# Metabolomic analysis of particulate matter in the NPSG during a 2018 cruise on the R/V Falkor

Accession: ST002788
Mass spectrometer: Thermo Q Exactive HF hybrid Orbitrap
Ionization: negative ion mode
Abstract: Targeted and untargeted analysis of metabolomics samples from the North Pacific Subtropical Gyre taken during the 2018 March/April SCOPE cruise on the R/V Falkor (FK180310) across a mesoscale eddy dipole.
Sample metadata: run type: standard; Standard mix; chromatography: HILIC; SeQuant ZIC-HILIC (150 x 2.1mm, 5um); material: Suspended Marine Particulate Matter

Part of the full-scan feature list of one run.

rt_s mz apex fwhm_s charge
800 76.997 9.9e4 9 -
800 89.023 8.2e4 5 -
801 61.027 2.5e5 9 -
801 61.003 1.5e5 14 -
801 310.898 1.3e5 13 -
801 96.056 1.1e5 19 -
802 173.977 7.5e4 9 -
803 61.010 1.4e5 15 -
804 198.956 9.4e4 42 -
804 255.923 7.4e4 5 -
805 78.918 1.2e5 23 -
805 171.138 9.6e4 22 -
805 105.959 8.7e4 8 -
805 190.073 7.2e4 12 -
806 135.970 1.0e5 5 -
807 80.916 1.7e5 20 -
807 60.974 1.7e5 14 -
807 213.073 1.0e5 5 -
808 71.013 1.8e5 13 -
808 311.398 1.3e5 26 -
808 61.009 1.3e5 33 -
808 101.034 9.6e4 10 -
809 61.027 2.9e5 16 -
809 85.028 9.0e4 6 -
809 143.070 7.9e4 13 -
810 152.966 1.9e5 10 -
810 61.004 1.6e5 10 -
810 190.940 1.2e5 9 -
810 99.044 8.7e4 13 -
811 157.051 3.8e5 8 -
811 226.927 2.8e5 9 -
811 146.071 1.9e5 25 -
811 149.046 1.8e5 16 -
811 127.039 1.2e5 11 -
811 161.082 1.1e5 42 -
811 113.034 1.1e5 19 -
811 184.062 8.2e4 7 -
812 60.870 4.6e5 18 -
812 60.967 2.2e5 14 -
812 228.924 1.6e5 10 -
812 100.039 1.1e5 14 -
813 61.001 5.5e5 18 -
813 131.035 4.9e5 8 -
813 107.024 3.1e5 9 -
813 186.078 2.5e5 16 -
813 93.008 2.4e5 14 -
813 189.078 2.2e5 16 -
813 137.035 1.9e5 7 -
813 138.066 1.8e5 18 -
813 202.073 1.7e5 7 -
813 97.040 1.7e5 14 -
813 173.082 1.3e5 31 -
814 148.051 5.2e5 6 -
814 65.013 5.0e5 5 -
814 92.024 4.6e5 5 -
814 82.029 4.5e5 5 -
814 136.051 4.3e5 6 -
814 163.062 4.0e5 6 -
814 134.035 3.8e5 21 -
814 81.045 3.7e5 7 -
814 122.035 3.4e5 5 -
814 82.040 3.1e5 5 -
814 65.997 3.0e5 21 -
814 110.035 2.6e5 8 -
814 98.024 2.6e5 18 -
814 111.055 2.6e5 11 -
814 147.067 2.5e5 11 -
814 108.019 2.4e5 14 -
814 95.024 2.4e5 15 -
814 74.024 1.8e5 54 -
814 144.056 1.5e5 31 -
814 99.019 1.5e5 20 -
814 311.897 1.3e5 6 -
814 310.898 1.1e5 19 -
814 114.925 1.1e5 6 -
814 215.093 9.7e4 10 -
815 114.019 1.8e5 38 -
815 108.056 1.2e5 15 -
815 98.035 1.1e5 7 -
815 94.004 1.0e5 7 -
815 94.963 8.3e4 8 -
816 367.036 1.0e5 14 -
817 60.974 1.6e5 15 -
817 80.011 7.8e4 11 -
818 166.061 1.0e5 8 -
818 362.051 5.3e5 19 -
818 114.973 9.8e4 5 -
820 65.013 5.5e5 4 -
820 123.055 3.5e5 8 -
820 86.024 3.0e5 7 -
820 61.027 2.5e5 19 -
820 124.051 2.3e5 23 -
820 125.035 1.7e5 40 -
820 177.077 1.6e5 5 -
820 223.046 1.4e5 9 -
820 134.071 1.2e5 13 -
820 135.055 1.1e5 13 -
820 165.077 1.0e5 11 -
820 203.093 8.3e4 14 -
821 105.045 5.3e5 5 -
821 120.056 5.0e5 5 -
821 130.040 4.4e5 5 -
821 118.040 4.2e5 5 -
821 121.051 4.1e5 7 -
821 60.869 4.0e5 5 -
821 171.067 3.9e5 11 -
821 157.051 3.6e5 4 -
821 133.051 3.5e5 5 -
821 150.066 3.3e5 6 -
821 159.067 3.0e5 15 -
821 175.062 2.2e5 16 -
821 162.066 2.2e5 14 -
821 187.062 2.0e5 12 -
821 90.009 1.8e5 23 -
821 160.051 1.6e5 26 -
821 116.024 1.5e5 15 -
821 172.062 1.5e5 16 -
821 133.040 1.3e5 19 -
821 96.056 1.2e5 4 -
821 100.039 1.2e5 14 -
822 171.991 1.7e5 9 -
822 161.046 1.2e5 7 -
822 183.067 1.1e5 4 -
823 157.015 1.5e5 27 -
823 85.028 8.7e4 9 -
823 230.954 6.5e4 8 -
824 311.398 1.1e5 5 -
825 208.949 1.1e5 32 -
826 78.918 1.0e5 7 -
827 60.979 1.4e5 11 -
827 134.987 8.3e4 5 -
827 256.947 1.1e5 16 -
827 213.073 1.0e5 20 -
827 300.925 7.5e4 6 -
828 249.970 1.6e5 23 -
828 96.976 1.3e5 32 -
828 127.039 1.0e5 14 -
828 207.953 8.4e4 7 -
829 149.046 1.2e5 5 -
829 76.997 1.2e5 25 -
829 149.008 8.7e4 8 -
829 161.081 8.5e4 7 -
830 131.035 3.6e5 11 -
830 82.029 3.6e5 5 -
830 121.040 1.2e5 5 -
830 146.035 9.0e4 5 -
833 117.018 4.2e5 17 -
833 140.965 3.9e5 38 -
833 157.997 2.0e5 12 -
833 560.876 1.6e5 18 -
833 198.078 1.1e5 5 -
835 196.928 4.6e5 3 -
835 252.921 4.4e5 5 -
835 210.908 3.4e5 10 -
836 274.888 5.1e5 26 -
836 176.932 2.9e5 5 -
836 138.943 2.9e5 10 -
838 510.799 5.5e5 9 -
838 325.849 5.3e5 19 -
838 95.951 3.4e5 14 -
838 96.888 2.7e5 18 -
839 97.009 5.2e5 9 -
839 292.895 3.6e5 9 -
839 236.938 3.3e5 7 -
840 227.325 4.7e5 11 -
840 100.959 3.4e5 14 -
840 91.021 2.9e5 32 -
840 61.027 2.9e5 32 -
840 60.967 2.0e5 9 -
841 414.829 5.2e5 9 -
841 143.107 3.0e5 6 -
841 61.998 2.4e5 7 -
841 277.864 2.2e5 8 -
841 450.779 2.1e5 12 -
841 536.762 2.1e5 5 -
842 434.815 5.1e5 10 -
842 176.997 4.7e5 23 -
842 234.907 3.7e5 14 -
842 642.821 3.1e5 6 -
842 625.795 3.0e5 6 -
842 352.812 2.8e5 17 -
842 354.844 1.6e5 13 -
843 337.835 4.3e5 20 -
844 548.747 3.9e5 7 -
844 332.838 3.6e5 13 -
844 81.952 3.5e5 12 -
844 326.848 3.4e5 20 -
845 103.998 4.6e5 18 -
846 336.845 2.9e5 18 -
846 276.884 2.3e5 15 -
847 254.894 1.4e5 13 -
848 272.855 3.6e5 25 -
849 195.931 5.3e5 34 -
849 121.028 2.0e5 8 -
850 257.878 3.8e5 25 -
850 283.264 2.1e5 20 -
851 258.874 4.6e5 26 -
851 276.865 3.8e5 18 2
851 191.019 3.5e5 24 -
851 93.033 3.2e5 17 -
851 275.888 1.8e5 10 -
851 61.009 1.6e5 20 -
852 176.932 3.5e5 20 -
853 87.008 2.2e5 23 -
853 140.932 1.7e5 8 -
854 105.935 1.8e5 7 -
854 238.879 3.0e5 29 -
854 135.944 1.3e5 6 -
855 210.908 4.3e5 22 -
855 123.055 4.2e5 25 -
855 133.051 3.8e5 7 -
855 189.078 2.8e5 8 -
855 93.008 2.5e5 16 -
855 143.107 2.3e5 11 -
855 227.881 2.3e5 14 -
855 87.044 1.9e5 24 -
856 61.036 2.8e5 35 -
857 61.009 1.6e5 32 -
858 138.943 2.6e5 15 -
858 253.922 1.9e5 17 -
858 139.936 1.5e5 13 -
858 386.816 1.1e5 8 -
859 305.069 1.2e5 11 -
860 65.013 5.4e5 7 -
860 81.045 4.1e5 18 -
860 66.009 3.8e5 7 -
860 111.019 1.5e5 17 -
861 150.066 4.2e5 9 -
861 110.035 2.9e5 20 -
861 97.040 2.9e5 7 -
861 611.145 2.9e5 12 -
861 114.019 1.9e5 29 -
861 218.944 1.5e5 5 -
861 146.035 1.5e5 23 -
863 252.921 4.1e5 20 -
863 196.927 4.0e5 19 -
864 161.082 1.6e5 25 -
864 212.989 1.2e5 13 -
864 254.919 1.7e5 13 -
864 158.007 8.6e4 12 -
865 60.979 1.7e5 16 -
865 157.015 1.2e5 32 -
865 560.876 1.0e5 5 -
866 172.062 1.6e5 19 -
868 60.967 5.2e5 15 -
868 175.062 3.2e5 18 -
868 137.035 1.4e5 25 -
868 108.056 1.3e5 10 -
868 94.963 8.3e4 5 -
869 117.091 9.1e4 7 -
870 96.056 1.4e5 24 -
872 61.998 1.6e5 8 -
872 346.872 7.9e4 11 -
872 87.019 7.0e4 7 -
873 185.082 1.4e5 16 -
873 129.091 1.1e5 19 -
874 134.035 5.8e5 15 -
874 133.051 5.6e5 4 -
874 159.067 5.0e5 15 -
874 90.009 4.3e5 5 -
874 147.067 4.1e5 5 -
874 186.078 3.0e5 8 -
874 173.046 2.7e5 13 -
874 160.051 2.5e5 11 -
874 119.024 2.4e5 8 -
874 177.077 2.4e5 22 -
874 133.040 2.3e5 9 -
874 198.078 2.3e5 6 -
874 116.024 2.2e5 5 -
874 216.089 2.2e5 8 -
874 173.082 2.0e5 8 -
874 89.013 1.7e5 8 -
874 228.089 1.7e5 16 -
874 225.089 1.6e5 10 -
874 119.060 1.5e5 13 -
874 203.093 1.5e5 10 -
874 152.046 1.3e5 7 -
874 196.062 1.3e5 8 -
874 174.067 1.1e5 16 -
874 176.082 1.0e5 9 -
874 215.092 9.7e4 16 -
874 99.044 8.9e4 19 -
874 138.030 7.7e4 7 -
875 166.054 1.5e5 8 -
875 190.073 1.1e5 11 -
877 61.027 2.6e5 10 -
878 93.972 2.7e5 13 -
879 60.957 1.7e5 13 -
879 78.918 1.3e5 24 -
880 186.958 1.1e5 26 -
880 89.023 1.1e5 50 -
881 150.030 1.0e5 9 -
881 85.028 8.8e4 11 -
882 121.028 1.7e5 38 -
882 256.947 9.7e4 10 -
883 60.870 4.0e5 11 -
883 194.969 1.0e5 11 -
883 346.872 9.9e4 8 -
883 223.998 7.7e4 6 -
884 61.027 3.1e5 68 -
884 134.960 2.1e5 90 -
884 158.007 7.6e4 9 -
884 88.987 1.6e5 15 -
885 155.999 3.8e5 177 -
885 128.967 2.0e5 17 -
887 94.963 7.5e4 10 -
888 60.967 2.3e5 13 -
888 311.898 8.9e4 10 -
890 96.976 1.3e5 30 -
891 191.975 4.8e5 322 -
891 202.073 1.7e5 14 -
891 128.071 1.6e5 10 -
891 164.046 1.6e5 7 -
891 115.039 1.6e5 104 -
891 187.145 1.5e5 17 -
891 135.970 9.1e4 17 -
892 216.089 1.5e5 11 -
892 560.876 1.1e5 5 -
892 103.998 1.0e5 14 -
892 134.984 9.7e4 8 -
893 61.004 1.7e5 5 -
893 165.077 1.1e5 7 -
893 82.040 5.2e5 5 -
893 110.035 5.0e5 4 -
893 107.024 4.5e5 4 -
893 108.019 3.8e5 4 -
893 147.067 3.6e5 8 -
893 95.024 3.6e5 17 -
893 162.066 3.4e5 5 -
893 133.051 3.3e5 10 -
893 99.019 2.5e5 13 -
893 187.062 2.4e5 7 -
893 144.056 2.4e5 6 -
893 172.062 2.3e5 6 -
893 97.039 2.3e5 17 -
893 137.035 2.1e5 23 -
893 152.046 2.0e5 14 -
893 173.082 1.9e5 9 -
893 190.073 1.8e5 9 -
893 96.055 1.7e5 14 -
893 108.055 1.6e5 7 -
893 140.045 1.6e5 8 -
893 210.078 1.5e5 9 -
893 146.035 1.2e5 13 -
893 346.872 1.1e5 17 -
893 208.949 1.0e5 28 -
894 61.998 1.7e5 13 -
894 249.146 1.3e5 13 -
894 99.044 1.3e5 14 -
896 116.933 2.0e5 70 -
896 61.009 1.2e5 5 -
897 85.028 9.7e4 24 -
899 96.969 2.3e5 42 -
899 227.322 1.8e5 21 -
899 98.966 8.9e4 20 -
901 125.899 1.7e5 44 -
901 157.000 1.1e5 58 -
901 129.091 1.1e5 33 -
902 135.970 1.0e5 13 -
902 185.082 9.0e4 19 -
903 60.870 5.9e5 14 -
903 61.017 4.3e5 9 -
903 102.027 9.8e4 25 -
903 191.019 7.4e4 6 -
904 60.974 1.8e5 35 -
904 61.009 1.4e5 15 -
905 166.061 1.2e5 14 -
905 198.956 1.1e5 7 -
905 107.933 8.8e4 17 -
906 130.040 5.6e5 11 -
906 163.062 5.6e5 5 -
906 105.045 5.4e5 17 -
906 134.035 5.1e5 12 -
906 118.040 5.0e5 13 -
906 66.009 4.9e5 9 -
906 157.051 4.8e5 11 -
906 159.067 4.0e5 11 -
906 186.078 3.4e5 8 -
906 60.947 3.1e5 68 -
906 147.067 3.1e5 8 -
906 93.008 2.5e5 14 -
906 161.046 2.3e5 18 -
906 160.051 1.9e5 9 -
906 119.024 1.8e5 21 -
906 133.059 1.6e5 18 -
906 216.089 1.5e5 7 -
906 146.035 1.5e5 17 -
906 89.013 1.4e5 17 -
906 108.038 1.3e5 8 -
906 119.060 1.1e5 11 -
906 165.078 9.7e4 8 -
906 203.093 9.0e4 12 -
906 183.067 8.6e4 9 -
907 60.967 4.2e5 5 -
908 69.008 1.8e5 8 -
908 198.078 1.7e5 12 -
908 249.970 1.3e5 47 -
908 134.985 1.0e5 63 -
908 207.953 8.4e4 6 -
909 61.017 2.7e5 12 -
